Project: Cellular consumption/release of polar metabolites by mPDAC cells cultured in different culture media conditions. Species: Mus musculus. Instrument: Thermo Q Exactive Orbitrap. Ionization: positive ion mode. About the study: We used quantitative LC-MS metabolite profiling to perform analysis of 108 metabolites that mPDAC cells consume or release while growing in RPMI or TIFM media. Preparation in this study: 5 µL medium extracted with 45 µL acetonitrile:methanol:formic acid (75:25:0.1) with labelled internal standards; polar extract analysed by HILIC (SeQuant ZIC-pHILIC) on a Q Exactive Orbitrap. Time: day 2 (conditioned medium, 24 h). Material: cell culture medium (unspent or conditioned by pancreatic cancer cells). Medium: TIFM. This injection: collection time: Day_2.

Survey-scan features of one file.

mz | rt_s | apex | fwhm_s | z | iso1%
158.082 | 334 | 1.2e5 | 32 | - | -
247.141 | 334 | 1.1e5 | 8 | - | -
283.166 | 334 | 8.6e4 | 25 | - | -
208.139 | 334 | 7.3e4 | 14 | - | -
178.108 | 334 | 5.1e4 | 10 | - | -
152.108 | 334 | 4.2e4 | 6 | - | -
376.209 | 334 | 3.9e4 | 11 | - | -
280.166 | 335 | 3.0e5 | 29 | 1 | 20
184.119 | 335 | 1.6e5 | 12 | - | -
192.144 | 335 | 1.4e5 | 14 | - | -
154.045 | 335 | 1.3e5 | 35 | - | -
205.119 | 335 | 7.8e4 | 19 | - | -
151.087 | 335 | 7.6e4 | 8 | - | -
823.699 | 335 | 5.4e4 | 10 | - | -
266.183 | 335 | 5.1e4 | 12 | - | -
257.150 | 336 | 1.7e5 | 33 | - | -
400.889 | 336 | 1.1e5 | 16 | - | -
192.160 | 336 | 6.2e4 | 25 | - | -
261.122 | 337 | 3.1e5 | 27 | - | -
145.118 | 337 | 2.5e5 | 14 | - | -
189.074 | 338 | 4.2e5 | 12 | - | -
294.156 | 338 | 1.4e5 | 17 | - | -
184.108 | 338 | 1.0e5 | 14 | - | -
149.024 | 338 | 7.5e4 | 24 | - | -
315.167 | 338 | 6.8e4 | 12 | - | -
408.369 | 338 | 6.7e4 | 24 | - | -
216.123 | 338 | 5.4e4 | 8 | - | -
232.191 | 338 | 5.0e4 | 7 | - | -
380.338 | 338 | 4.0e4 | 8 | - | -
187.058 | 340 | 4.5e5 | 17 | - | -
336.327 | 340 | 1.7e5 | 32 | - | -
139.098 | 340 | 1.6e5 | 17 | - | -
215.049 | 340 | 1.5e5 | 13 | - | -
135.067 | 340 | 1.1e5 | 17 | - | -
272.259 | 340 | 5.8e4 | 10 | - | -
512.417 | 340 | 5.6e4 | 5 | - | -
310.311 | 341 | 1.8e5 | 134 | - | -
326.197 | 341 | 6.9e4 | 13 | - | -
112.087 | 341 | 6.4e4 | 12 | - | -
262.125 | 341 | 5.5e4 | 8 | - | -
233.112 | 342 | 2.5e5 | 12 | - | -
223.158 | 342 | 1.8e5 | 13 | - | -
149.083 | 342 | 1.2e5 | 7 | - | -
142.134 | 342 | 6.6e4 | 17 | - | -
191.112 | 343 | 3.3e5 | 35 | - | -
211.130 | 344 | 8.4e5 | 19 | - | -
307.142 | 344 | 2.5e5 | 8 | - | -
638.013 | 344 | 1.6e5 | 8 | - | -
146.082 | 344 | 1.5e5 | 18 | - | -
276.145 | 344 | 1.2e5 | 12 | - | -
216.135 | 346 | 2.2e5 | 6 | - | -
159.559 | 346 | 1.5e5 | 6 | - | -
181.100 | 347 | 1.3e5 | 6 | - | -
274.142 | 348 | 4.4e5 | 19 | - | -
152.048 | 348 | 3.6e5 | 179 | - | -
137.036 | 349 | 8.4e5 | 17 | - | -
128.954 | 349 | 2.4e5 | 17 | - | -
185.093 | 349 | 2.4e5 | 23 | - | -
280.105 | 349 | 2.0e5 | 8 | - | -
375.178 | 349 | 1.6e5 | 7 | - | -
199.108 | 349 | 1.4e5 | 8 | - | -
638.341 | 349 | 1.3e5 | 8 | - | -
88.810 | 349 | 9.4e4 | 7 | - | -
253.124 | 350 | 4.1e5 | 15 | - | -
365.141 | 350 | 4.0e5 | 11 | - | -
143.060 | 350 | 3.4e5 | 17 | - | -
311.041 | 350 | 3.1e5 | 14 | - | -
157.098 | 350 | 3.0e5 | 7 | - | -
137.012 | 350 | 2.8e5 | 15 | - | -
173.116 | 350 | 1.5e5 | 8 | - | -
137.021 | 352 | 9.0e5 | 8 | - | -
159.498 | 352 | 5.6e5 | 12 | - | -
168.088 | 352 | 4.5e5 | 17 | - | -
250.887 | 352 | 2.3e5 | 17 | - | -
469.811 | 352 | 2.3e5 | 26 | - | -
753.782 | 352 | 2.3e5 | 11 | - | -
94.040 | 352 | 1.9e5 | 7 | - | -
119.329 | 352 | 1.8e5 | 8 | - | -
81.207 | 352 | 1.7e5 | 7 | - | -
164.045 | 353 | 9.6e5 | 21 | - | -
189.089 | 353 | 3.7e5 | 14 | - | -
294.448 | 353 | 2.5e5 | 32 | - | -
256.782 | 353 | 2.3e5 | 14 | - | -
136.105 | 353 | 2.2e5 | 10 | - | -
286.125 | 353 | 2.0e5 | 13 | - | -
341.020 | 353 | 2.0e5 | 7 | - | -
340.837 | 353 | 1.9e5 | 7 | - | -
341.049 | 353 | 1.8e5 | 11 | - | -
99.431 | 353 | 1.8e5 | 24 | - | -
121.901 | 353 | 1.6e5 | 11 | - | -
93.019 | 353 | 1.4e5 | 10 | - | -
86.420 | 353 | 1.4e5 | 14 | - | -
300.084 | 354 | 9.3e5 | 12 | - | -
274.082 | 354 | 6.0e5 | 11 | - | -
181.010 | 354 | 4.9e5 | 14 | - | -
160.025 | 354 | 4.0e5 | 19 | - | -
307.152 | 354 | 3.4e5 | 14 | - | -
141.060 | 354 | 2.8e5 | 21 | - | -
241.107 | 354 | 2.7e5 | 20 | - | -
144.157 | 354 | 2.5e5 | 13 | - | -
188.456 | 354 | 2.2e5 | 8 | - | -
464.232 | 354 | 2.2e5 | 20 | - | -
301.951 | 354 | 2.1e5 | 18 | - | -
395.815 | 354 | 2.0e5 | 6 | - | -
176.483 | 354 | 2.0e5 | 17 | - | -
205.905 | 354 | 1.9e5 | 23 | - | -
464.250 | 354 | 1.8e5 | 10 | - | -
108.151 | 354 | 1.8e5 | 24 | - | -
298.116 | 354 | 1.6e5 | 10 | - | -
119.963 | 354 | 1.5e5 | 14 | - | -
98.002 | 354 | 1.5e5 | 23 | - | -
85.204 | 354 | 1.5e5 | 14 | - | -
72.399 | 354 | 1.4e5 | 11 | - | -
96.145 | 354 | 1.3e5 | 21 | - | -
227.562 | 354 | 1.3e5 | 10 | - | -
159.441 | 355 | 3.3e5 | 17 | - | -
523.460 | 355 | 3.2e5 | 14 | - | -
165.625 | 355 | 2.3e5 | 21 | - | -
110.035 | 355 | 2.3e5 | 11 | - | -
384.583 | 355 | 2.2e5 | 21 | - | -
177.000 | 355 | 2.2e5 | 12 | - | -
232.649 | 355 | 2.1e5 | 21 | - | -
79.115 | 355 | 2.0e5 | 21 | - | -
115.618 | 355 | 1.8e5 | 19 | - | -
130.864 | 355 | 1.6e5 | 14 | - | -
115.983 | 355 | 1.6e5 | 13 | - | -
74.238 | 355 | 1.6e5 | 18 | - | -
115.947 | 355 | 1.5e5 | 9 | - | -
81.562 | 355 | 1.5e5 | 31 | - | -
85.219 | 355 | 1.4e5 | 8 | - | -
82.284 | 355 | 1.4e5 | 23 | - | -
87.603 | 355 | 1.4e5 | 19 | - | -
74.212 | 355 | 1.3e5 | 8 | - | -
119.036 | 356 | 5.9e5 | 19 | - | -
474.382 | 356 | 3.9e5 | 14 | - | -
865.308 | 356 | 3.5e5 | 12 | - | -
183.090 | 356 | 2.8e5 | 13 | - | -
350.413 | 356 | 2.5e5 | 20 | - | -
586.856 | 356 | 2.3e5 | 40 | - | -
411.563 | 356 | 2.2e5 | 18 | - | -
206.240 | 356 | 2.2e5 | 13 | - | -
329.139 | 356 | 1.5e5 | 15 | - | -
245.127 | 358 | 4.7e5 | 18 | - | -
638.014 | 358 | 4.7e5 | 14 | - | -
159.090 | 358 | 4.3e5 | 17 | - | -
198.099 | 358 | 2.8e5 | 19 | - | -
312.402 | 358 | 2.1e5 | 30 | - | -
541.362 | 358 | 1.8e5 | 15 | - | -
117.451 | 358 | 1.3e5 | 12 | - | -
424.007 | 359 | 4.0e5 | 17 | - | -
179.076 | 359 | 3.5e5 | 21 | - | -
360.176 | 359 | 1.9e5 | 30 | - | -
287.218 | 359 | 1.7e5 | 12 | - | -
463.937 | 359 | 1.7e5 | 12 | - | -
237.908 | 359 | 1.7e5 | 11 | - | -
98.822 | 359 | 1.7e5 | 32 | - | -
137.056 | 360 | 7.9e5 | 21 | - | -
195.135 | 360 | 4.7e5 | 17 | - | -
221.040 | 360 | 2.1e5 | 30 | - | -
192.272 | 360 | 1.9e5 | 15 | - | -
188.129 | 360 | 1.6e5 | 9 | - | -
86.032 | 360 | 1.5e5 | 19 | - | -
93.455 | 360 | 1.2e5 | 7 | - | -
137.065 | 361 | 8.1e5 | 17 | - | -
115.985 | 361 | 1.8e5 | 18 | - | -
85.202 | 361 | 1.6e5 | 27 | - | -
423.990 | 362 | 3.5e5 | 8 | - | -
355.165 | 362 | 2.6e5 | 12 | - | -
128.954 | 362 | 2.1e5 | 25 | - | -
384.322 | 362 | 2.0e5 | 22 | - | -
195.122 | 362 | 1.8e5 | 26 | - | -
138.030 | 362 | 1.5e5 | 11 | - | -
73.611 | 362 | 1.4e5 | 19 | - | -
148.097 | 363 | 3.2e5 | 21 | - | -
345.131 | 363 | 2.7e5 | 11 | - | -
87.100 | 363 | 2.7e5 | 5 | - | -
88.780 | 363 | 1.5e5 | 25 | - | -
159.501 | 365 | 4.9e5 | 24 | - | -
865.316 | 365 | 2.4e5 | 7 | - | -
256.784 | 365 | 1.6e5 | 9 | - | -
109.254 | 365 | 1.5e5 | 13 | - | -
71.804 | 365 | 1.2e5 | 26 | - | -
608.137 | 365 | 1.1e5 | 8 | - | -
132.095 | 366 | 8.1e5 | 14 | - | -
269.138 | 366 | 7.1e5 | 13 | - | -
132.122 | 366 | 5.7e5 | 15 | - | -
176.066 | 366 | 4.2e5 | 13 | - | -
268.156 | 366 | 4.1e5 | 6 | - | -
127.422 | 366 | 4.0e5 | 5 | - | -
157.098 | 366 | 3.1e5 | 14 | - | -
188.440 | 366 | 1.9e5 | 7 | - | -
341.050 | 366 | 1.7e5 | 13 | - | -
74.224 | 366 | 1.6e5 | 9 | - | -
98.826 | 366 | 1.5e5 | 14 | - | -
85.183 | 366 | 1.0e5 | 13 | - | -
88.810 | 366 | 9.5e4 | 7 | - | -
134.118 | 367 | 8.3e5 | 28 | - | -
132.114 | 367 | 4.9e5 | 13 | - | -
400.245 | 367 | 2.7e5 | 32 | - | -
74.222 | 367 | 1.5e5 | 11 | - | -
